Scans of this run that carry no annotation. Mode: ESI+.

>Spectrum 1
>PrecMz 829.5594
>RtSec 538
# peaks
83.088, 564 | 87.042, 670 | 109.971, 635 | 117.090, 1235 | 158.961, 1146 | 161.055, 688 |
175.138, 900 | 184.886, 934 | 216.925, 1146 | 226.952, 5429 | 252.880, 900 | 273.190, 600 |
275.055, 582 | 284.815, 652 | 291.122, 617 | 352.799, 1217 | 353.803, 741 | 367.090, 564 |
416.187, 582 | 421.780, 723 | 422.056, 617 | 556.765, 759 | 805.555, 617 | 806.154, 741 |
826.068, 600 | 826.561, 652 | 827.582, 829 | 829.556, 9999
END

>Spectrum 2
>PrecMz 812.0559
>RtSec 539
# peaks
87.044, 4751 | 99.083, 1383 | 150.122, 2092 | 175.134, 1950 | 184.892, 1737 | 226.950, 3474 |
261.172, 1595 | 287.171, 1525 | 313.203, 1418 | 371.257, 1312 | 445.275, 1312 | 531.309, 2234 |
587.543, 1595 | 727.961, 2127 | 733.480, 1348 | 734.863, 1844 | 762.502, 1418 | 763.018, 2944 |
763.508, 1631 | 768.534, 1525 | 777.525, 1383 | 791.525, 7763 | 792.040, 4646 | 792.536, 1915 |
793.035, 2092 | 806.528, 1312 | 808.551, 1844 | 812.056, 9999
END

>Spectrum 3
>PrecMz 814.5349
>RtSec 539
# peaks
81.033, 98 | 87.043, 393 | 90.978, 66 | 150.125, 113 | 184.893, 73 | 203.127, 127 |
226.957, 81 | 229.142, 144 | 285.173, 67 | 306.171, 71 | 313.200, 81 | 352.799, 82 |
591.371, 66 | 708.455, 66 | 733.994, 102 | 762.515, 127 | 763.017, 133 | 770.492, 82 |
785.518, 98 | 786.019, 103 | 791.528, 462 | 792.043, 352 | 792.533, 204 | 793.029, 140 |
811.715, 98 | 812.059, 1139 | 812.563, 1116 | 814.535, 9999
END

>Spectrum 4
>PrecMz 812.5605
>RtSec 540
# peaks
87.044, 3508 | 149.001, 637 | 203.132, 1200 | 226.954, 3855 | 229.142, 673 | 319.216, 873 |
320.846, 691 | 427.271, 1055 | 587.540, 691 | 604.970, 673 | 654.934, 818 | 733.491, 982 |
739.491, 654 | 740.020, 836 | 762.508, 1055 | 763.014, 1891 | 764.183, 654 | 765.507, 909 |
769.036, 1545 | 771.006, 709 | 780.488, 654 | 791.529, 9999 | 792.036, 8183 | 792.530, 2617 |
793.044, 673 | 800.608, 709 | 807.543, 673 | 812.558, 4946
END

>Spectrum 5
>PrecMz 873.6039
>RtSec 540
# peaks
158.964, 606 | 215.131, 538 | 226.950, 2871 | 261.963, 377 | 273.176, 446 | 284.806, 481 |
362.927, 687 | 430.912, 972 | 467.306, 400 | 477.468, 389 | 484.880, 355 | 498.898, 595 |
559.520, 377 | 560.525, 446 | 566.878, 938 | 757.041, 423 | 759.692, 355 | 786.027, 446 |
799.566, 412 | 815.540, 446 | 844.566, 377 | 845.075, 377 | 849.577, 377 | 858.406, 503 |
870.599, 1064 | 871.132, 663 | 871.618, 663 | 873.600, 9999
END

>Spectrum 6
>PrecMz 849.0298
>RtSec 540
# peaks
117.090, 577 | 158.964, 792 | 184.891, 631 | 200.952, 496 | 226.950, 2187 | 362.953, 537 |
420.791, 523 | 541.132, 617 | 634.056, 550 | 794.183, 496 | 805.518, 859 | 814.531, 9999 |
815.036, 8134 | 815.320, 550 | 815.537, 1825 | 816.044, 1114 | 816.546, 510 | 817.040, 819 |
822.903, 658 | 823.217, 550 | 832.813, 550 | 844.580, 3811 | 845.085, 7460 | 845.432, 550 |
845.585, 6240 | 846.086, 1986 | 846.564, 1047 | 847.109, 537
END

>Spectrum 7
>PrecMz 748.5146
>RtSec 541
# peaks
90.975, 473 | 158.963, 714 | 184.887, 589 | 203.123, 328 | 206.139, 348 | 218.917, 319 |
226.949, 1448 | 229.139, 319 | 243.933, 598 | 284.811, 396 | 308.973, 328 | 320.864, 319 |
336.938, 319 | 362.931, 405 | 427.792, 309 | 472.927, 367 | 543.291, 328 | 576.823, 328 |
713.287, 434 | 725.135, 309 | 737.411, 396 | 742.492, 482 | 744.835, 521 | 745.198, 908 |
745.503, 502 | 746.041, 695 | 746.529, 540 | 748.516, 9999
END

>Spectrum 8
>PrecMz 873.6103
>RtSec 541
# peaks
158.962, 311 | 184.889, 455 | 200.956, 272 | 226.951, 1645 | 228.959, 343 | 232.870, 280 |
261.123, 287 | 395.798, 256 | 402.824, 383 | 407.145, 263 | 430.915, 759 | 498.910, 256 |
505.351, 303 | 514.793, 263 | 540.893, 399 | 566.883, 759 | 567.906, 327 | 594.288, 367 |
754.710, 272 | 786.015, 335 | 821.886, 296 | 843.555, 543 | 845.097, 599 | 871.123, 679 |
871.568, 287 | 871.625, 695 | 872.082, 272 | 873.604, 9999
END

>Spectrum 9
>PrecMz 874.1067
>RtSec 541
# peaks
81.030, 194 | 117.090, 254 | 129.987, 259 | 158.965, 292 | 175.134, 259 | 226.949, 2003 |
256.169, 211 | 265.959, 232 | 302.159, 227 | 362.927, 308 | 392.847, 178 | 430.903, 497 |
498.904, 459 | 505.893, 178 | 588.557, 270 | 666.896, 189 | 785.524, 302 | 822.604, 243 |
844.076, 286 | 844.144, 173 | 845.118, 248 | 870.491, 205 | 871.057, 281 | 871.127, 524 |
871.628, 302 | 872.134, 756 | 872.581, 1744 | 874.105, 9999
END

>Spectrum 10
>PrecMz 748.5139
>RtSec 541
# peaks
87.042, 267 | 166.127, 210 | 184.890, 419 | 200.958, 542 | 215.128, 239 | 216.090, 217 |
226.953, 383 | 252.865, 267 | 320.856, 557 | 352.800, 267 | 353.815, 217 | 404.921, 260 |
420.897, 239 | 509.865, 202 | 520.175, 202 | 545.342, 202 | 685.069, 260 | 701.470, 202 |
719.496, 239 | 727.977, 217 | 744.746, 195 | 744.849, 369 | 745.191, 550 | 745.531, 557 |
746.031, 296 | 746.547, 694 | 748.516, 9999
END

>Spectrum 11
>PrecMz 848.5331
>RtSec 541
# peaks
87.044, 428 | 200.952, 800 | 216.922, 714 | 226.948, 2472 | 294.933, 685 | 362.928, 743 |
430.911, 471 | 447.823, 514 | 576.795, 457 | 791.527, 900 | 799.857, 643 | 814.538, 9999 |
814.757, 500 | 815.039, 8515 | 815.536, 1871 | 816.044, 900 | 816.548, 643 | 822.206, 685 |
835.772, 571 | 844.041, 557 | 844.485, 657 | 844.580, 7826 | 845.085, 8398 | 845.584, 5043 |
846.091, 2129 | 846.270, 657 | 846.551, 471 | 846.607, 857
END

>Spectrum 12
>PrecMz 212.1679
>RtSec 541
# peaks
90.978, 406 | 130.086, 9999 | 131.089, 854 | 172.088, 610
END

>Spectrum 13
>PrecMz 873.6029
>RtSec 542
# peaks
158.971, 116 | 215.142, 183 | 226.948, 774 | 228.884, 155 | 294.945, 176 | 302.217, 123 |
337.120, 151 | 344.892, 120 | 352.842, 116 | 362.926, 197 | 400.910, 120 | 430.906, 366 |
487.322, 148 | 496.333, 120 | 566.890, 317 | 567.024, 127 | 587.546, 148 | 738.509, 116 |
764.180, 116 | 845.069, 148 | 849.574, 137 | 859.579, 127 | 869.767, 144 | 870.091, 218 |
870.614, 187 | 871.117, 658 | 871.624, 623 | 873.604, 9999
END

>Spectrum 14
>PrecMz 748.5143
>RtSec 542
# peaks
81.031, 183 | 177.118, 166 | 184.886, 326 | 200.952, 200 | 226.949, 805 | 291.211, 177 |
294.935, 228 | 346.788, 183 | 351.246, 148 | 416.774, 206 | 430.922, 183 | 456.868, 245 |
612.919, 160 | 614.726, 148 | 642.267, 200 | 662.211, 217 | 683.953, 160 | 702.473, 148 |
744.847, 360 | 745.034, 171 | 745.177, 320 | 745.515, 354 | 745.845, 234 | 746.039, 491 |
746.484, 251 | 746.545, 394 | 748.515, 9999
END

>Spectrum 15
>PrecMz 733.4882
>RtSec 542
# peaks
115.074, 746 | 157.124, 1197 | 158.125, 778 | 158.965, 1835 | 168.082, 467 | 184.891, 622 |
206.140, 855 | 215.165, 840 | 226.950, 3188 | 233.918, 498 | 296.183, 498 | 362.927, 948 |
392.918, 451 | 430.910, 3794 | 516.677, 513 | 526.836, 498 | 527.355, 731 | 529.399, 576 |
566.900, 451 | 599.754, 544 | 632.684, 529 | 690.451, 529 | 697.175, 451 | 698.459, 513 |
710.982, 576 | 731.001, 1368 | 731.520, 467 | 733.488, 9999
END

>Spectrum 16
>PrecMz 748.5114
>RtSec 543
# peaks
87.043, 211 | 158.962, 417 | 173.136, 211 | 175.137, 253 | 216.098, 185 | 226.950, 253 |
227.959, 174 | 233.180, 290 | 257.177, 190 | 312.850, 200 | 362.924, 264 | 430.913, 206 |
438.285, 185 | 491.853, 206 | 497.851, 179 | 704.487, 185 | 725.379, 185 | 727.501, 195 |
733.156, 259 | 744.851, 317 | 745.035, 179 | 745.524, 580 | 745.988, 227 | 746.039, 190 |
746.183, 232 | 746.526, 317 | 746.568, 269 | 748.515, 9999
END

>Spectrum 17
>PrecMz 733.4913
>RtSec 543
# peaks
90.978, 579 | 158.964, 461 | 186.131, 343 | 206.141, 1148 | 216.926, 729 | 226.953, 4206 |
235.157, 376 | 255.929, 354 | 293.167, 483 | 294.940, 376 | 337.098, 451 | 362.926, 504 |
371.250, 365 | 430.910, 998 | 526.824, 354 | 566.889, 429 | 598.888, 429 | 661.502, 493 |
663.952, 451 | 681.978, 622 | 698.973, 526 | 710.483, 1673 | 711.008, 418 | 730.538, 729 |
731.013, 912 | 731.506, 1277 | 731.551, 612 | 733.490, 9999
END

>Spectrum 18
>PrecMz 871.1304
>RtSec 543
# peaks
117.093, 5463 | 158.961, 4174 | 186.125, 2370 | 199.982, 1649 | 200.957, 2423 | 226.950, 9999 |
227.953, 2113 | 243.924, 1495 | 352.803, 2319 | 362.925, 4072 | 371.252, 1443 | 380.255, 1443 |
423.196, 1495 | 430.913, 2578 | 502.926, 1443 | 589.726, 1700 | 634.859, 1753 | 700.740, 2062 |
702.866, 1753 | 713.721, 1649 | 737.511, 2217 | 786.529, 2834 | 807.537, 1753 | 815.548, 2423 |
844.505, 1598 | 868.574, 2010 | 869.579, 1959 | 871.124, 5463
END

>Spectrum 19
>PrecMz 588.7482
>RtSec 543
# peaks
90.977, 8927 | 215.147, 8927 | 216.904, 4924 | 216.923, 5232 | 226.949, 7383 | 233.190, 6461 |
248.182, 7233 | 252.877, 9999 | 255.156, 5539 | 271.148, 5846 | 285.812, 6154 | 305.880, 5232 |
322.823, 4924 | 331.226, 8462 | 386.972, 4924 | 420.883, 6618 | 473.474, 5232 | 546.003, 5385 |
585.288, 4463 | 586.264, 4463
END

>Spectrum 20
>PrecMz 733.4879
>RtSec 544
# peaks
90.976, 314 | 123.103, 221 | 158.967, 529 | 184.888, 655 | 226.950, 1632 | 326.810, 281 |
326.904, 274 | 362.662, 261 | 362.921, 455 | 372.238, 227 | 402.868, 221 | 430.913, 1230 |
431.350, 227 | 446.737, 227 | 525.835, 227 | 681.502, 254 | 689.485, 247 | 698.480, 401 |
699.486, 221 | 710.498, 374 | 710.569, 281 | 710.999, 395 | 711.018, 381 | 712.019, 428 |
730.530, 234 | 731.012, 1365 | 731.504, 883 | 733.489, 9999
END

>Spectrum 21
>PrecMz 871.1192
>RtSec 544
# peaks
117.099, 2052 | 146.912, 1616 | 158.964, 5722 | 175.131, 1921 | 226.952, 9999 | 227.956, 1965 |
294.921, 1398 | 362.849, 1877 | 362.886, 1484 | 362.925, 2883 | 395.360, 1484 | 430.912, 1484 |
431.912, 1354 | 559.507, 1921 | 566.884, 2968 | 634.872, 1572 | 678.770, 1398 | 702.866, 1877 |
737.945, 1572 | 809.331, 1747 | 822.901, 1354 | 838.091, 1398 | 851.599, 1833 | 862.989, 1442 |
867.560, 1877 | 867.592, 1833 | 868.956, 1354 | 871.129, 6591
END

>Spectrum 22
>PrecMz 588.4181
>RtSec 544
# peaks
90.979, 4203 | 115.069, 3977 | 157.103, 5225 | 158.964, 9999 | 184.890, 6929 | 200.953, 5115 |
216.921, 7840 | 226.951, 6818 | 248.172, 3862 | 251.198, 4203 | 302.668, 5566 | 320.864, 5455 |
352.900, 8862 | 420.881, 3750 | 462.109, 5455 | 525.370, 4544 | 530.826, 4544 | 538.342, 4090 |
545.028, 3862 | 586.446, 4544 | 586.604, 3977
END

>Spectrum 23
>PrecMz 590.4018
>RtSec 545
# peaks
226.951, 488 | 252.874, 433 | 352.896, 319 | 420.875, 386 | 587.419, 327 | 587.549, 9999 |
588.384, 701 | 588.553, 5611 | 588.897, 362 | 590.402, 9993
END

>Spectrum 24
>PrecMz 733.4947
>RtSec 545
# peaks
90.977, 527 | 99.082, 294 | 157.123, 353 | 158.966, 515 | 182.898, 186 | 226.951, 1294 |
233.176, 204 | 233.917, 198 | 298.978, 222 | 304.705, 180 | 312.193, 192 | 362.929, 425 |
363.235, 180 | 430.914, 1055 | 498.882, 180 | 498.918, 228 | 527.395, 222 | 689.449, 677 |
699.461, 288 | 710.489, 384 | 710.992, 671 | 720.138, 186 | 729.997, 228 | 730.183, 204 |
731.021, 713 | 731.099, 288 | 731.509, 677 | 733.494, 9999
END

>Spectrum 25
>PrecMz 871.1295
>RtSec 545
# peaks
75.873, 1873 | 90.978, 3107 | 158.966, 1829 | 163.002, 2255 | 175.133, 2042 | 184.888, 1489 |
226.953, 9999 | 227.109, 1660 | 236.130, 1617 | 322.240, 1447 | 346.786, 1532 | 362.931, 6040 |
430.911, 4426 | 498.899, 1405 | 503.323, 1660 | 566.891, 3233 | 650.691, 1447 | 678.463, 1617 |
702.860, 2213 | 724.230, 1362 | 726.520, 1447 | 786.527, 2383 | 822.221, 1660 | 863.121, 1745 |
867.256, 1362 | 867.578, 2213 | 868.788, 1489 | 869.344, 1787
END

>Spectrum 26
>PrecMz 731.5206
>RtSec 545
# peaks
90.979, 2810 | 157.124, 2622 | 184.888, 3259 | 215.163, 1610 | 226.953, 8388 | 252.877, 1124 |
358.194, 1124 | 362.922, 1199 | 380.766, 1161 | 388.860, 1722 | 430.919, 3332 | 506.679, 1124 |
614.833, 1236 | 681.956, 1161 | 689.456, 1760 | 699.999, 1161 | 704.181, 1236 | 704.968, 1423 |
705.798, 1910 | 710.493, 2285 | 710.982, 3220 | 726.160, 1273 | 727.470, 2546 | 727.980, 9999 |
728.474, 3071 | 728.983, 3484 | 729.487, 3332 | 731.519, 4345
END

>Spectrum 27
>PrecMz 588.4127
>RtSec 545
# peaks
81.030, 5620 | 115.074, 4832 | 117.090, 4270 | 175.032, 3483 | 179.141, 5280 | 184.888, 9999 |
197.810, 4383 | 226.953, 9663 | 227.085, 3709 | 242.860, 3596 | 248.167, 7977 | 273.195, 3821 |
284.810, 4609 | 341.133, 3934 | 344.898, 3596 | 352.900, 5394 | 364.265, 3596 | 420.898, 4609 |
541.348, 3596 | 568.846, 3709 | 585.465, 3934
END

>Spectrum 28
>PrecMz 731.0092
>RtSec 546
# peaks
90.976, 839 | 132.985, 839 | 157.124, 1126 | 158.964, 1081 | 184.887, 3510 | 206.138, 839 |
226.949, 5497 | 235.165, 2141 | 252.870, 1744 | 320.860, 1434 | 337.095, 1324 | 362.233, 1214 |
362.931, 839 | 371.237, 949 | 388.846, 1368 | 430.918, 3488 | 561.011, 817 | 565.301, 817 |
587.550, 1126 | 588.554, 839 | 592.829, 1192 | 699.449, 1302 | 704.467, 949 | 710.493, 1081 |
727.475, 7128 | 727.973, 9999 | 728.481, 6357 | 728.972, 2472
END

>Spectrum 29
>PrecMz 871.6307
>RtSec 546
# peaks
90.976, 1125 | 115.077, 1152 | 117.090, 2173 | 158.964, 3403 | 163.005, 890 | 175.134, 1335 |
184.886, 1571 | 226.950, 9999 | 233.153, 1152 | 265.972, 1047 | 287.162, 1204 | 320.877, 942 |
343.180, 942 | 362.922, 2068 | 418.305, 2120 | 430.912, 2749 | 431.877, 942 | 498.902, 1675 |
503.333, 1021 | 575.856, 995 | 634.868, 1335 | 812.930, 942 | 842.255, 1335 | 849.576, 1361 |
853.574, 1308 | 860.759, 942 | 870.105, 1047 | 871.621, 5053
END

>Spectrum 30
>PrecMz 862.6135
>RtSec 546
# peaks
115.077, 1188 | 117.099, 1438 | 175.131, 3750 | 184.890, 3718 | 186.126, 2031 | 226.956, 3593 |
253.184, 1374 | 282.819, 1125 | 300.242, 1156 | 320.857, 2844 | 337.105, 1781 | 352.890, 1282 |
354.893, 1750 | 420.890, 1719 | 456.837, 1438 | 487.833, 1125 | 530.831, 1250 | 566.898, 1594 |
658.112, 1156 | 835.584, 1125 | 840.925, 1374 | 841.243, 1750 | 858.577, 5468 | 859.079, 9999 |
859.573, 5844 | 860.010, 1625 | 860.072, 3530 | 860.573, 2344
END

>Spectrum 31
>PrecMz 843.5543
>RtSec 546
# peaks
87.045, 408 | 184.889, 187 | 226.949, 454 | 258.163, 151 | 284.822, 151 | 341.201, 169 |
357.194, 141 | 365.138, 215 | 616.247, 148 | 671.963, 173 | 762.514, 151 | 791.529, 211 |
814.536, 162 | 815.034, 141 | 815.531, 180 | 820.557, 560 | 821.065, 817 | 821.561, 173 |
839.809, 141 | 840.574, 215 | 840.793, 169 | 840.895, 983 | 841.074, 771 | 841.225, 546 |
841.572, 2328 | 841.907, 1384 | 842.020, 194 | 843.554, 9999
END

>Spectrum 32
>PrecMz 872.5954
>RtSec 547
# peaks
90.979, 593 | 101.098, 524 | 158.964, 842 | 186.125, 800 | 226.951, 4387 | 233.171, 800 |
284.820, 483 | 362.915, 593 | 498.901, 1738 | 534.891, 717 | 540.343, 483 | 545.359, 455 |
566.895, 980 | 680.477, 786 | 733.100, 496 | 794.544, 579 | 801.033, 579 | 820.532, 593 |
841.114, 496 | 843.557, 1421 | 843.746, 882 | 844.052, 1007 | 844.567, 1351 | 868.642, 483 |
869.574, 538 | 870.091, 731 | 870.648, 842 | 872.601, 9999
END

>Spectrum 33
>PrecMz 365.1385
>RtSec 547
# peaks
90.955, 182 | 90.977, 1493 | 128.932, 129 | 158.968, 1240 | 162.995, 241 | 184.882, 347 |
185.885, 135 | 205.858, 94 | 226.878, 153 | 226.949, 2707 | 226.980, 194 | 227.925, 100 |
252.870, 253 | 277.173, 100 | 298.975, 217 | 308.071, 188 | 320.874, 117 | 322.047, 106 |
362.147, 106 | 363.247, 394 | 363.287, 117 | 363.345, 112 | 365.134, 9999
END

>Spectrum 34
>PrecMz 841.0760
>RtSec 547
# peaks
87.044, 3830 | 145.085, 1299 | 158.962, 1461 | 215.142, 1363 | 226.952, 9999 | 287.699, 1233 |
297.179, 1266 | 346.785, 1363 | 362.927, 1396 | 423.267, 1169 | 430.912, 1883 | 545.369, 1363 |
571.067, 1461 | 702.870, 2597 | 707.441, 1915 | 792.028, 1461 | 792.541, 1655 | 793.032, 1233 |
820.546, 7660 | 821.057, 7402 | 821.550, 4318 | 822.048, 1850 | 822.577, 2531 | 822.920, 1266 |
837.044, 1461 | 837.523, 2500 | 839.519, 1559 | 841.076, 8442
END

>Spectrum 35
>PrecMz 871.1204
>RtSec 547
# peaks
87.043, 2368 | 90.981, 2829 | 117.090, 2763 | 184.900, 3156 | 226.954, 9672 | 227.958, 2500 |
233.171, 2106 | 256.961, 2697 | 291.213, 2236 | 294.938, 3222 | 300.896, 2500 | 302.206, 2106 |
337.099, 3486 | 353.794, 2171 | 362.926, 8090 | 389.250, 2763 | 418.941, 2566 | 430.905, 4604 |
498.913, 3027 | 566.886, 9013 | 677.435, 3222 | 761.663, 3093 | 799.559, 2302 | 808.342, 2566 |
850.576, 5131 | 850.653, 2171 | 867.552, 4079 | 871.120, 9999
END

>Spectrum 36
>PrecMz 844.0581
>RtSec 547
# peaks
87.044, 705 | 90.978, 140 | 200.119, 155 | 200.952, 121 | 203.125, 234 | 226.952, 508 |
316.212, 237 | 371.235, 131 | 683.962, 145 | 797.540, 131 | 814.527, 140 | 815.027, 180 |
820.559, 771 | 821.055, 941 | 821.564, 320 | 822.579, 197 | 822.927, 131 | 840.831, 126 |
840.909, 345 | 841.082, 796 | 841.242, 443 | 841.581, 1895 | 841.923, 875 | 842.088, 508 |
842.255, 924 | 842.358, 128 | 842.475, 140 | 844.060, 9999
END

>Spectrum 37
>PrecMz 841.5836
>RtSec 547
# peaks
87.042, 2319 | 117.092, 739 | 184.885, 807 | 226.950, 5190 | 252.874, 1134 | 258.162, 980 |
362.932, 1048 | 371.242, 704 | 430.912, 1289 | 498.923, 721 | 566.876, 704 | 702.863, 962 |
704.955, 962 | 716.295, 687 | 733.270, 756 | 762.510, 1855 | 792.031, 1340 | 798.033, 756 |
820.551, 5927 | 821.063, 4741 | 821.572, 2629 | 822.576, 962 | 836.497, 739 | 837.568, 1409 |
838.071, 1031 | 838.221, 790 | 839.601, 859 | 841.583, 9999
END

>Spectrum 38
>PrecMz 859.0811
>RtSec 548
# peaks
90.979, 1612 | 117.089, 2204 | 158.965, 2553 | 200.951, 914 | 215.145, 887 | 216.927, 2500 |
226.923, 941 | 226.951, 6908 | 250.890, 995 | 284.813, 1263 | 286.821, 1102 | 320.865, 1022 |
320.893, 1129 | 322.867, 887 | 352.906, 1102 | 420.891, 914 | 491.071, 914 | 503.319, 1102 |
531.753, 968 | 720.904, 887 | 765.545, 1022 | 841.561, 1344 | 847.792, 995 | 850.825, 1263 |
855.601, 1290 | 856.086, 1075 | 857.577, 6825 | 859.092, 9999
END

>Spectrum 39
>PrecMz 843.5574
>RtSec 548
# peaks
87.044, 486 | 117.090, 69 | 139.079, 71 | 203.129, 161 | 226.952, 111 | 352.906, 58 |
533.322, 63 | 540.884, 69 | 633.386, 57 | 762.514, 77 | 763.404, 58 | 763.525, 117 |
791.533, 186 | 797.553, 62 | 815.520, 62 | 820.557, 373 | 821.052, 577 | 821.557, 221 |
822.205, 69 | 839.917, 71 | 840.203, 67 | 840.891, 243 | 841.081, 820 | 841.229, 397 |
841.585, 1427 | 841.922, 427 | 842.017, 101 | 843.557, 9999
END

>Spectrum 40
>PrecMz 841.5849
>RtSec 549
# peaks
87.043, 3991 | 158.965, 574 | 200.123, 1099 | 203.126, 818 | 226.956, 2405 | 258.166, 757 |
336.919, 610 | 362.932, 1404 | 438.288, 574 | 545.411, 561 | 702.875, 622 | 791.539, 610 |
792.036, 1428 | 793.041, 757 | 797.549, 1257 | 820.557, 4577 | 820.883, 574 | 821.055, 3833 |
821.558, 3161 | 822.060, 1501 | 822.566, 1074 | 837.573, 671 | 839.269, 549 | 841.584, 9999
END

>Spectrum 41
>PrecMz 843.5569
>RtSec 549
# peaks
81.034, 58 | 87.044, 472 | 145.086, 64 | 204.128, 71 | 226.956, 87 | 227.962, 66 |
341.190, 92 | 733.999, 58 | 757.000, 60 | 762.512, 65 | 765.488, 58 | 791.547, 71 |
792.537, 87 | 815.042, 98 | 815.550, 61 | 820.557, 654 | 821.062, 475 | 821.559, 304 |
840.604, 83 | 840.778, 58 | 840.891, 171 | 840.935, 94 | 841.082, 1011 | 841.229, 309 |
841.357, 76 | 841.586, 1277 | 841.917, 270 | 843.557, 9999
END

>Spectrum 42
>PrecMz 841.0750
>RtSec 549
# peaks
81.026, 957 | 87.044, 3828 | 158.966, 1142 | 198.085, 810 | 226.951, 7162 | 259.949, 865 |
430.913, 1712 | 509.316, 1068 | 566.891, 1234 | 649.417, 865 | 702.865, 1068 | 769.534, 829 |
791.532, 1971 | 792.045, 1160 | 797.530, 1510 | 820.556, 9999 | 821.055, 6832 | 821.555, 6718 |
822.051, 2448 | 822.506, 1031 | 823.545, 1565 | 826.225, 884 | 838.077, 1013 | 839.536, 1068 |
841.080, 5561
END

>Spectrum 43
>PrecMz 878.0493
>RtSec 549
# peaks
90.982, 360 | 158.969, 325 | 184.888, 483 | 216.928, 342 | 226.950, 1378 | 365.237, 351 |
415.233, 316 | 489.922, 404 | 574.775, 369 | 798.555, 369 | 820.555, 430 | 821.063, 342 |
821.552, 369 | 821.598, 386 | 843.562, 5585 | 843.693, 316 | 843.780, 316 | 843.988, 421 |
844.053, 4389 | 844.560, 2678 | 845.062, 1238 | 873.599, 2854 | 873.661, 571 | 874.108, 9999 |
874.249, 334 | 874.607, 8886 | 875.109, 5190 | 875.608, 1009
END

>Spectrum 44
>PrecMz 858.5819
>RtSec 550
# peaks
75.043, 1051 | 82.093, 1201 | 117.090, 1051 | 157.123, 1021 | 158.962, 2462 | 216.918, 1291 |
226.949, 3933 | 252.879, 1081 | 284.812, 1411 | 294.941, 1051 | 352.803, 1711 | 352.912, 2252 |
404.896, 1081 | 445.283, 1321 | 446.825, 1051 | 447.905, 1081 | 588.545, 1081 | 624.762, 1051 |
826.588, 1291 | 836.088, 1351 | 837.578, 1561 | 841.200, 1382 | 855.601, 2042 | 856.095, 1321 |
856.398, 1111 | 856.565, 1111 | 856.627, 1442 | 858.575, 9999
END

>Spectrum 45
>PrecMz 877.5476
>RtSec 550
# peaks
200.953, 310 | 216.924, 402 | 226.948, 879 | 821.039, 325 | 843.563, 4035 | 844.057, 3183 |
844.563, 2470 | 845.055, 716 | 873.100, 392 | 873.606, 8500 | 873.891, 320 | 874.104, 9999 |
874.606, 4555 | 875.120, 2959 | 875.630, 1037
END

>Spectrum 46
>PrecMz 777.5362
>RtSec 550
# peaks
87.045, 1243 | 90.976, 1606 | 158.969, 2060 | 174.123, 970 | 184.977, 970 | 200.952, 3029 |
216.924, 1666 | 226.948, 1030 | 267.059, 757 | 275.159, 1030 | 284.805, 757 | 344.769, 788 |
353.806, 970 | 363.237, 1000 | 424.030, 848 | 505.987, 939 | 509.865, 970 | 582.877, 909 |
608.890, 1061 | 626.839, 1273 | 678.889, 1273 | 767.777, 939 | 773.884, 1000 | 774.162, 970 |
774.727, 909 | 775.440, 1030 | 775.980, 788 | 777.531, 9999
END

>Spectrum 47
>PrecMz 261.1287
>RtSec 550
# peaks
90.979, 259 | 123.043, 296 | 178.033, 383 | 215.062, 210 | 261.129, 9999
END

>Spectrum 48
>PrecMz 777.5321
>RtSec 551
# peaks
89.062, 300 | 158.967, 673 | 175.133, 409 | 226.950, 936 | 235.154, 327 | 295.859, 300 |
301.210, 254 | 309.964, 273 | 313.142, 291 | 322.733, 273 | 342.771, 254 | 351.178, 291 |
404.940, 345 | 437.835, 355 | 462.851, 364 | 502.801, 273 | 536.680, 264 | 608.933, 318 |
641.851, 282 | 709.622, 336 | 768.524, 345 | 769.545, 391 | 773.876, 400 | 774.201, 436 |
774.525, 446 | 775.508, 327 | 775.563, 654 | 777.537, 9999
END

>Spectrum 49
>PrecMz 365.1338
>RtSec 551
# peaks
90.976, 1157 | 149.006, 122 | 158.964, 1111 | 184.885, 450 | 185.170, 75 | 202.903, 89 |
226.950, 895 | 228.956, 169 | 231.071, 155 | 235.206, 94 | 244.092, 89 | 252.870, 136 |
253.878, 80 | 270.885, 84 | 295.226, 75 | 298.918, 89 | 326.004, 80 | 331.897, 159 |
348.659, 112 | 363.162, 131 | 363.201, 89 | 363.244, 319 | 365.137, 9999
END

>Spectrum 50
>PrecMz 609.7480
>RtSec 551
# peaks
80.943, 799 | 81.028, 1095 | 90.982, 858 | 134.988, 1154 | 135.007, 799 | 158.963, 1302 |
162.998, 1125 | 175.130, 829 | 185.891, 1331 | 200.955, 2160 | 202.953, 858 | 226.949, 3344 |
252.050, 769 | 255.148, 917 | 259.203, 769 | 267.175, 1006 | 274.889, 740 | 275.881, 947 |
276.872, 1125 | 337.101, 1894 | 366.129, 740 | 405.918, 917 | 452.958, 740 | 497.330, 1272 |
541.807, 1095 | 543.515, 1035 | 607.429, 1095 | 609.743, 9999
END

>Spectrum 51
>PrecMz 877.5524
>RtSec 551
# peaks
158.966, 851 | 161.019, 420 | 184.109, 374 | 200.952, 1101 | 226.950, 1691 | 270.974, 454 |
273.186, 386 | 325.148, 386 | 352.896, 374 | 362.926, 454 | 430.937, 511 | 437.192, 545 |
443.057, 374 | 559.524, 545 | 743.093, 397 | 822.581, 715 | 843.558, 7636 | 843.960, 545 |
844.064, 6176 | 844.456, 431 | 844.559, 3213 | 845.074, 1861 | 873.089, 1418 | 873.602, 9716 |
874.105, 9999 | 874.598, 5742 | 875.104, 4040 | 875.593, 795
END

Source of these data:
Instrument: maXis
Run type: pooled QC
Study: Danone fermentation study
